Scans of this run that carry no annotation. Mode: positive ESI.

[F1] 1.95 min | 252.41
strong (>30%): 252.41
medium (5-30%): 252.37 252.45 234.34 206.13 212.15 164.31 230.18
weak (<5%): 192.29 252.34 173.55 189.11 230.16 252.36

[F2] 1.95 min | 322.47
strong (>30%): 138.19 322.52 322.48
medium (5-30%): 186.26 126.18 168.23 144.21 290.41 322.45 98.16 305.42 173.54 277.39 84.13

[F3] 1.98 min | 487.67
strong (>30%): 487.71
medium (5-30%): 451.62 173.55 222.30 419.56 452.62 435.52 401.53 238.34 471.58 453.55 224.31 210.28
weak (<5%): 302.40

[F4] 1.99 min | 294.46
strong (>30%): 294.46
medium (5-30%): 294.50 294.42 231.22 212.15 156.26 254.26
weak (<5%): 277.39 132.10 276.43 230.18 276.39 58.12 235.34

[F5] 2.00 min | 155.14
strong (>30%): 114.08 73.01 91.04
medium (5-30%): 132.10 114.20 155.31 95.14 109.07 67.12 73.15
weak (<5%): 81.15 155.22 127.20 109.17

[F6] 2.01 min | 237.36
strong (>30%): 237.36
medium (5-30%): 173.12 237.40 237.39 191.15 173.55 219.33 177.27 140.21 220.31 155.10 173.15 196.16 177.28

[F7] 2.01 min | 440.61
strong (>30%): 126.18 204.29 138.19 186.26
medium (5-30%): 187.25 127.16 84.13 173.55 144.21 168.23 440.60 155.19 99.14 422.52

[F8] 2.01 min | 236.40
strong (>30%): 236.40 236.36
medium (5-30%): 173.12 218.37 236.44 236.33 218.33 155.10
weak (<5%): 195.28 208.22 218.30 191.11 192.29 173.54

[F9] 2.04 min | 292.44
strong (>30%): 292.44 292.48
medium (5-30%): 274.41 292.41 275.37 96.18
weak (<5%): 159.22 173.54 119.20 251.29 228.36 274.38 256.39 88.16

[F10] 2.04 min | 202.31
strong (>30%): 83.13 202.29 111.15 202.32 128.20 55.11
medium (5-30%): 86.15 110.17 125.18 202.34 59.11 72.12 202.38 142.23

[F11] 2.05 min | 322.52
strong (>30%): 322.52
medium (5-30%): 322.48 138.19 322.45
weak (<5%): 305.42 123.23 322.46 186.26 168.23 305.45 192.36 173.54 144.21 85.11

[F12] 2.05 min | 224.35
strong (>30%): 114.08 142.10 224.39 224.35
medium (5-30%): 160.13 93.16 132.11 165.22 57.00 98.07 121.18 79.13 73.01 58.12

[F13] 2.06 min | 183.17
strong (>30%): 114.08 132.11
medium (5-30%): 160.13 73.01 57.00 91.04 142.10 123.20 119.09 155.14
weak (<5%): 95.18 173.54 124.20 151.23

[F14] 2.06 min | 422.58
strong (>30%): 126.18 138.19 186.26 187.25 127.16 204.29 144.21 173.54 168.23 422.60
medium (5-30%): 84.13 99.14 159.22 422.64

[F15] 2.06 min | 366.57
strong (>30%): 174.28 366.55
medium (5-30%): 366.58 100.17 349.49 366.52 366.53 366.48 349.45 334.52 74.13 173.54 175.29 112.19

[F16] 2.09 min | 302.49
strong (>30%): 102.19 302.50
medium (5-30%): 123.24 81.15 62.12
weak (<5%): 302.44 302.48 128.23 84.16 103.20

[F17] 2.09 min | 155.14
strong (>30%): 114.08 73.01 91.04
medium (5-30%): 132.10 114.20 155.31 109.07 95.14 109.17 127.20 73.15
weak (<5%): 81.15 67.12 155.22

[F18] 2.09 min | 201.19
strong (>30%): 132.10 116.09 123.20 151.22 95.18
medium (5-30%): 160.13 114.08 150.13 81.15 156.13 119.20 201.35 105.17 178.13

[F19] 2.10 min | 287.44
strong (>30%): 170.25 128.20 111.15
medium (5-30%): 126.18 83.13 84.13 287.45 287.46 110.17 152.22 118.20 287.42 98.16 82.15

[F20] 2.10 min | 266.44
strong (>30%): 266.44
medium (5-30%): 266.40 266.39 266.47
weak (<5%): 266.37 173.54 222.41 249.37 266.41 206.32 248.37 138.26 248.41 113.17

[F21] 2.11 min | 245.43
strong (>30%): 114.20 245.43 228.39
medium (5-30%): 245.41 132.23 69.14 227.40 245.37 79.13 96.18 93.16 177.15 115.09 245.34

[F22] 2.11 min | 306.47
strong (>30%): 306.47 306.51
medium (5-30%): 306.44 274.41 96.18 289.40 137.20
weak (<5%): 245.37 185.26 256.39 306.42 173.55 261.38 173.54

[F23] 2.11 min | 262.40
strong (>30%): 262.40 262.44
medium (5-30%): 262.37 129.14 262.39 201.23 142.19 65.10 131.16 169.17 188.28 126.18 170.21
weak (<5%): 95.14

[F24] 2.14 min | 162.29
strong (>30%): 162.29
medium (5-30%): 162.22 85.04 162.25
weak (<5%): 147.25 103.07 106.17 133.22 121.10 102.16 134.19 57.02 134.23 59.26

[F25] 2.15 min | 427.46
strong (>30%): 427.46 269.38
medium (5-30%): 271.40 129.18 299.42
weak (<5%): 85.19 71.16 101.16 427.64 147.21 173.54 111.15 270.38 300.43

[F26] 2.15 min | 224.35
strong (>30%): 114.08 142.10 224.35
medium (5-30%): 224.39 160.13 93.16 132.10 165.22 57.00 121.18 224.31 98.07 79.13 58.12

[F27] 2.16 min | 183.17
strong (>30%): 114.08 132.10
medium (5-30%): 73.01 160.13 123.20 57.00 142.10 91.04 119.09 155.14 95.18
weak (<5%): 183.28 183.29 79.13

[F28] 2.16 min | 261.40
strong (>30%): 72.15 118.20 84.13 261.38 144.21
medium (5-30%): 243.35 244.36 211.32 261.40 169.26 110.17 198.31 184.28 151.24

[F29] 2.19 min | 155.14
strong (>30%): 114.08 73.01 91.04 132.10
medium (5-30%): 109.07 114.20 155.22 155.31 95.14 67.12 109.17 73.15 81.15 127.20

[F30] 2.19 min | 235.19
strong (>30%): 194.12 235.34 235.38 217.31 171.08 212.15 189.11
medium (5-30%): 235.37 113.17 114.08 189.29 173.54 175.26 181.28

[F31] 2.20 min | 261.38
strong (>30%): 72.15 84.13 118.20 144.21
medium (5-30%): 261.38 261.40 198.31 244.36 243.35 211.32 184.28 169.26 110.17 229.32

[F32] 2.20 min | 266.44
strong (>30%): 266.44
medium (5-30%): 266.40 198.31 127.16 266.39 266.47
weak (<5%): 249.37 266.37 180.32 234.34 206.32 248.37 199.26 93.16

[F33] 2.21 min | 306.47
strong (>30%): 306.47
medium (5-30%): 274.42 306.51 306.44 96.18
weak (<5%): 256.39 289.40 137.20 228.36 173.54 83.16 258.37 245.37 119.20

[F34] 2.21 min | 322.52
strong (>30%): 322.52
medium (5-30%): 322.48 322.45
weak (<5%): 123.23 173.54 305.42 322.46 192.37 304.49 277.39 305.45 281.43 322.41 71.12

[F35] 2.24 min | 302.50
strong (>30%): 102.19 302.50
medium (5-30%): 123.24 302.52 302.47 186.21 70.13 257.31 81.15 302.44 62.12
weak (<5%): 243.28 128.23 84.16

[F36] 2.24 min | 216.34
strong (>30%): 98.16 216.34 140.21 156.26 113.17
medium (5-30%): 124.20 125.18 142.23 166.25 184.28 172.27 216.35 85.15 70.13

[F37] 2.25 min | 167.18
strong (>30%): 85.04
medium (5-30%): 103.07 107.19 121.10 167.27 149.24 167.24 57.02 79.13 139.21 57.09 93.16
weak (<5%): 149.17 109.17

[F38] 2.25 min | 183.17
strong (>30%): 114.08 132.10
medium (5-30%): 73.01 160.13 57.00 91.04 142.10 123.20 119.09 155.14 95.18
weak (<5%): 183.28 151.23 109.17

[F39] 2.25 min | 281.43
strong (>30%): 281.43
medium (5-30%): 263.40 281.47 245.37 281.39 193.32 219.37 237.36 264.38 194.12 207.32
weak (<5%): 173.55 281.38 173.54

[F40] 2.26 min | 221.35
strong (>30%): 221.35 203.32
medium (5-30%): 175.30 146.23 163.25 164.26 221.31
weak (<5%): 188.28 173.54 112.08 221.38 203.28 158.13 176.28

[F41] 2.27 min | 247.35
strong (>30%): 247.35 229.32 247.34 201.29 157.22
medium (5-30%): 247.39 247.43 174.25 155.24 201.30 183.26 229.31 159.24 225.15

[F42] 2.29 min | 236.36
strong (>30%): 236.36 236.40 218.33
medium (5-30%): 200.31 172.28 173.12 236.33 236.43 155.10 174.30 190.31 218.32
weak (<5%): 218.30 162.25

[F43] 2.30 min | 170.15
strong (>30%): 115.09 129.08 55.99
medium (5-30%): 170.26 97.06 128.20 170.29 170.32 147.11 111.15 110.17 70.13 83.13 55.11

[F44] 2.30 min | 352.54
strong (>30%): 160.26 352.53 352.56
medium (5-30%): 320.49 352.54 335.46 88.16 173.54 74.13 174.28 118.20 352.49 142.23 352.50

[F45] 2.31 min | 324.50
strong (>30%): 324.50
medium (5-30%): 192.33 324.54 182.26 165.22 307.43 136.21 324.47 173.54 84.13 115.19 324.48
weak (<5%): 308.42 144.21

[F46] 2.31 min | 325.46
strong (>30%): 325.46 325.50 182.26 165.22 136.21 84.13
medium (5-30%): 307.43 144.21 308.42 173.54 93.13 284.58 123.17 325.54

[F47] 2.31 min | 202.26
strong (>30%): 202.26 111.17
medium (5-30%): 95.15 142.23 97.16 96.18 125.18 98.16 84.13 202.29 124.20 166.25 202.31 184.28

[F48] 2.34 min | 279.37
strong (>30%): 279.37 219.27 279.41
medium (5-30%): 149.17 261.38 234.15 279.45 172.09
weak (<5%): 119.13 173.54 87.13 57.13 216.13 205.30

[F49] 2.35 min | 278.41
strong (>30%): 278.41 278.45
medium (5-30%): 219.27 278.49 126.22 126.18 278.38 201.24 149.17 228.35 232.33 214.13
weak (<5%): 246.38 260.39

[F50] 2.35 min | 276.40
strong (>30%): 276.43 85.11 276.40
medium (5-30%): 194.12 115.14 276.47 217.27 212.15 258.40 114.08
weak (<5%): 171.08 60.14 174.04 259.36

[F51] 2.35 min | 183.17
strong (>30%): 114.08 132.10
medium (5-30%): 73.01 183.30 160.13 57.00 127.18 123.20 91.04 183.20 142.10 119.09 87.11 155.14

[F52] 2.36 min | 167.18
strong (>30%): 85.04
medium (5-30%): 103.07 167.24 107.19 121.10 57.02 79.13 93.16 139.21 167.27 149.24 57.09 144.14
weak (<5%): 121.22

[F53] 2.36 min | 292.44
strong (>30%): 292.44 292.41
medium (5-30%): 292.48 216.35 260.39
weak (<5%): 173.54 246.36 274.38 264.38 248.41 251.30 275.37 206.28 274.41

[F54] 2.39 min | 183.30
strong (>30%): 114.08 183.30 132.10 127.18 87.11
medium (5-30%): 183.20 73.01 160.13 81.15 123.20 57.00 93.16 142.10 101.14

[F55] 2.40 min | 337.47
strong (>30%): 337.47 337.51 319.44
medium (5-30%): 173.54 275.41 337.55 337.44 305.42 320.43 301.42 205.30 292.41 319.48 83.13

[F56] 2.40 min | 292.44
strong (>30%): 277.39 233.36
medium (5-30%): 278.38 263.36 236.32 189.28 59.11 235.34 245.33 152.22 146.85 249.37 251.39 93.16

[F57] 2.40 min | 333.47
strong (>30%): 333.47 315.45
medium (5-30%): 301.42 333.51 269.16 255.37 173.54 287.42 273.39 315.37 333.44 316.45 257.38 227.34

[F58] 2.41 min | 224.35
strong (>30%): 114.08 160.13 224.35 132.11 142.10
medium (5-30%): 224.39 93.16 165.22 73.01 79.13 121.18 155.14 156.13 91.14

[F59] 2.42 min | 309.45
strong (>30%): 309.45 309.49 309.42 59.11 126.15
medium (5-30%): 184.28 291.39 291.42 210.29 142.23 173.54 124.20 223.26 263.37

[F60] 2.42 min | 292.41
strong (>30%): 292.44 292.41
medium (5-30%): 292.48 260.39 216.35
weak (<5%): 246.36 206.28 274.38 274.41 264.38 59.11 122.18 155.22 251.29

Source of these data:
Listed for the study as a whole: Synechococcus, environmental samples
MS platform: Orbitrap ID-X
Preparation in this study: Solid-phase extraction (PPL) of marine DOM and algal extracts; LC-MS/MS on Orbitrap ID-X, positive mode, data-dependent MS2.
Extract: PPL solid-phase extraction
Method: Orbitrap ID-X, positive mode, MS2
Project: DOM Interlab-LCMS 2021 - lab13
